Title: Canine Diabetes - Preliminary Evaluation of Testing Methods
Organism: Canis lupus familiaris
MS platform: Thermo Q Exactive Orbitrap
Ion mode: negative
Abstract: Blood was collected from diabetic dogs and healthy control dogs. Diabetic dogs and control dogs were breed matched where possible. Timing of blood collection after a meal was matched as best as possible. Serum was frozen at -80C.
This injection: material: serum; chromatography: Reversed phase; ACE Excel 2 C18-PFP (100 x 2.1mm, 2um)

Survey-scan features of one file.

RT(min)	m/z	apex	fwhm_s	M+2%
7.25	125.8999	1.5e5	15	-
7.25	116.0353	1.2e5	121	-
7.25	114.9363	8.2e4	15	-
7.25	180.9235	7.1e4	13	-
7.25	182.9212	5.9e4	8	-
7.25	225.7958	4.6e4	7	-
7.25	116.9345	3.9e4	16	-
7.25	248.0959	3.7e4	3	-
7.25	127.8974	3.6e4	9	-
7.25	174.0772	3.0e4	4	-
7.25	215.0017	2.8e4	5	-
7.27	190.0544	4.4e5	3	-
7.27	223.7981	6.3e4	7	-
7.27	138.8602	6.3e4	8	-
7.27	221.8005	4.4e4	7	-
7.27	153.0195	3.0e4	5	-
7.28	230.9967	4.0e4	3	-
7.28	171.0122	3.6e4	4	-
7.31	99.0449	2.1e5	2	-
7.31	143.0350	1.5e5	5	-
7.31	130.0874	1.4e5	3	-
7.31	187.0613	1.1e5	4	-
7.31	143.0713	1.0e5	3	-
7.31	167.0326	4.1e4	3	-
7.32	157.0507	7.6e4	4	-
7.34	281.1120	1.7e5	3	-
7.34	284.9686	1.1e5	4	-
7.34	137.0242	5.7e4	4	-
7.35	125.0357	1.9e5	99	-
7.35	109.0407	1.8e5	107	-
7.35	122.0361	1.7e5	86	-
7.35	155.0715	1.2e5	3	-
7.35	136.0517	1.2e5	92	-
7.35	124.0517	7.6e4	99	-
7.35	128.0354	7.4e4	62	-
7.35	245.1030	5.4e4	3	-
7.37	240.9789	7.1e4	5	-
7.37	169.0503	4.3e4	7	-
7.37	166.0621	4.2e4	90	-
7.38	164.0718	3.6e5	3	-
7.38	125.0246	3.2e5	3	-
7.38	93.0338	4.5e4	7	-
7.38	212.0022	3.9e4	5	-
7.38	91.0297	3.2e4	55	-
7.40	121.0408	5.2e4	92	-
7.40	129.2082	2.9e4	4	-
7.40	88.9656	2.9e4	14	-
7.41	327.0009	1.1e5	7	-
7.41	113.0607	9.9e4	7	-
7.41	134.0361	7.4e4	91	-
7.41	241.0329	6.3e4	7	-
7.41	164.0466	6.2e4	86	-
7.41	243.0485	5.4e4	7	-
7.41	373.1112	5.4e4	5	-
7.41	287.0386	5.3e4	7	-
7.41	147.0663	4.6e4	5	-
7.41	199.1085	4.3e4	6	-
7.41	333.0177	3.7e4	6	-
7.41	209.0930	3.5e4	7	-
7.41	174.1134	3.4e4	8	-
7.41	255.0017	3.0e4	6	-
7.42	164.8361	2.0e5	8	-
7.42	365.1353	1.7e5	3	-
7.42	329.1217	8.1e4	5	-
7.42	274.9861	7.0e4	7	-
7.42	164.9470	6.1e4	3	-
7.42	254.9285	5.9e4	4	-
7.42	200.0926	5.3e4	7	-
7.42	274.1446	5.1e4	3	-
7.42	230.9970	4.5e4	3	-
7.42	349.0879	3.4e4	3	-
7.42	319.0927	3.1e4	5	-
7.42	227.1038	3.1e4	6	-
7.44	187.0142	3.0e5	6	31
7.44	281.1006	2.6e5	4	-
7.44	265.0305	2.1e5	6	-
7.44	186.0771	1.9e5	6	-
7.44	217.0175	1.9e5	6	-
7.44	115.0765	1.2e5	6	-
7.44	110.0247	1.1e5	147	-
7.44	170.8711	8.4e4	6	-
7.44	219.0874	8.4e4	7	-
7.44	199.0595	7.7e4	4	-
7.44	85.0653	7.5e4	5	-
7.44	248.9847	6.9e4	6	-
7.44	343.0711	6.4e4	4	-
7.44	224.1039	6.1e4	6	-
7.44	170.0824	5.8e4	5	-
7.44	188.0929	5.2e4	7	-
7.44	159.0665	5.2e4	11	-
7.44	172.8679	5.2e4	6	-
7.44	243.0983	4.4e4	6	-
7.44	126.8810	4.3e4	6	-
7.44	158.8468	3.5e4	8	-
7.44	185.0928	3.2e4	5	-
7.44	174.0772	3.1e4	6	-
7.44	345.0867	2.8e4	6	-
7.45	151.0400	1.7e5	4	-
7.45	92.0067	1.7e5	26	-
7.45	204.9809	8.9e4	4	-
7.45	214.0332	7.3e4	5	-
7.45	126.0310	6.0e4	97	-
7.45	170.8334	4.3e4	18	-
7.46	126.9051	4.3e4	8	-
7.46	91.0296	2.9e4	35	-
7.48	311.0086	1.2e5	2	-
7.48	204.0301	1.2e5	3	-
7.48	299.0706	1.1e5	3	-
7.48	230.1033	8.4e4	3	-
7.48	167.0383	4.3e4	3	-
7.49	242.9434	3.9e5	79	-
7.49	202.1084	1.3e5	3	-
7.49	310.9314	7.6e4	77	-
7.49	320.8861	3.5e4	71	-
7.49	372.9013	2.9e4	43	-
7.50	164.9272	4.5e5	80	34
7.50	190.9285	3.9e5	80	-
7.50	158.9786	1.4e5	80	-
7.50	148.0517	6.3e4	84	-
7.50	316.9474	3.3e4	68	-
7.50	176.0718	3.2e4	7	-
7.50	156.8953	3.2e4	9	-
7.52	284.0540	3.4e5	3	-
7.53	230.9968	2.8e5	3	-
7.53	174.0924	2.6e5	3	-
7.53	208.0618	2.1e5	3	-
7.53	175.9594	1.3e5	79	-
7.53	304.9141	1.0e5	77	-
7.53	231.0873	7.3e4	3	-
7.53	234.9740	6.6e4	4	-
7.53	101.0606	4.8e4	5	-
7.53	197.9632	4.5e4	10	-
7.53	275.1156	4.2e4	4	-
7.55	261.0073	1.6e5	3	-
7.55	245.9900	6.4e4	4	-
7.55	154.8986	3.6e4	75	-
7.56	157.0506	3.2e5	3	-
7.56	178.9490	8.3e4	80	-
7.56	172.0980	7.9e4	3	-
7.56	169.0508	6.6e4	4	-
7.56	258.9149	4.5e4	67	-
7.56	226.9276	3.7e4	81	-
7.58	146.9386	2.8e5	79	-
7.58	144.0456	1.6e5	4	-
7.58	180.8996	7.0e4	78	-
7.58	107.0362	4.8e4	89	-
7.58	246.9919	4.2e4	4	-
7.58	136.9098	3.3e4	77	-
7.59	199.0591	1.4e5	4	-
7.59	171.0665	6.2e4	4	-
7.59	224.0542	5.0e4	4	-
7.61	227.1038	4.3e5	3	-
7.61	188.0930	2.0e5	3	-
7.61	245.1028	8.5e4	3	-
7.62	132.9951	1.9e5	3	-
7.62	259.9690	1.3e5	3	-
7.62	251.0185	8.6e4	3	-
7.62	336.0596	8.4e4	3	-
7.62	74.0238	8.1e4	3	-
7.62	264.0607	7.4e4	3	-
7.62	377.0302	6.3e4	3	-
7.62	215.0924	5.2e4	4	-
7.62	82.9537	5.0e4	4	-
7.62	147.0301	4.5e4	6	-
7.62	163.0624	4.5e4	90	-
7.62	148.9547	3.5e4	4	-
7.62	215.0563	2.8e4	3	-
7.63	133.0143	3.7e5	3	-
7.63	116.0503	3.1e5	2	-
7.63	497.1416	2.9e5	3	-
7.63	175.0613	2.5e5	4	-
7.63	175.0249	1.5e5	5	-
7.63	187.0613	1.3e5	3	-
7.63	301.0597	1.0e5	3	-
7.63	140.0466	8.2e4	94	-
7.63	323.0417	7.8e4	3	-
7.63	210.9721	7.5e4	4	-
7.63	97.0404	7.4e4	98	-
7.63	94.9805	7.2e4	4	-
7.63	507.0978	7.1e4	3	-
7.63	259.1187	6.8e4	5	-
7.63	231.0879	6.2e4	3	-
7.63	302.0337	6.1e4	3	-
7.63	201.0773	5.5e4	4	-
7.63	213.0764	5.3e4	2	-
7.63	135.0304	5.1e4	4	-
7.63	215.0022	4.7e4	4	-
7.63	243.0878	4.6e4	2	-
7.63	199.0064	4.3e4	4	-
7.63	487.1135	4.2e4	3	-
7.63	315.0594	3.9e4	3	-
7.63	299.0701	3.8e4	3	-
7.63	144.9919	3.7e4	30	-
7.63	200.0929	3.6e4	2	-
7.63	115.0036	3.4e4	5	-
7.63	184.9916	3.2e4	4	-
7.63	161.0820	3.0e4	4	-
7.65	130.0874	3.9e5	3	-
7.65	339.0574	3.3e5	4	-
7.65	136.0403	1.7e5	3	-
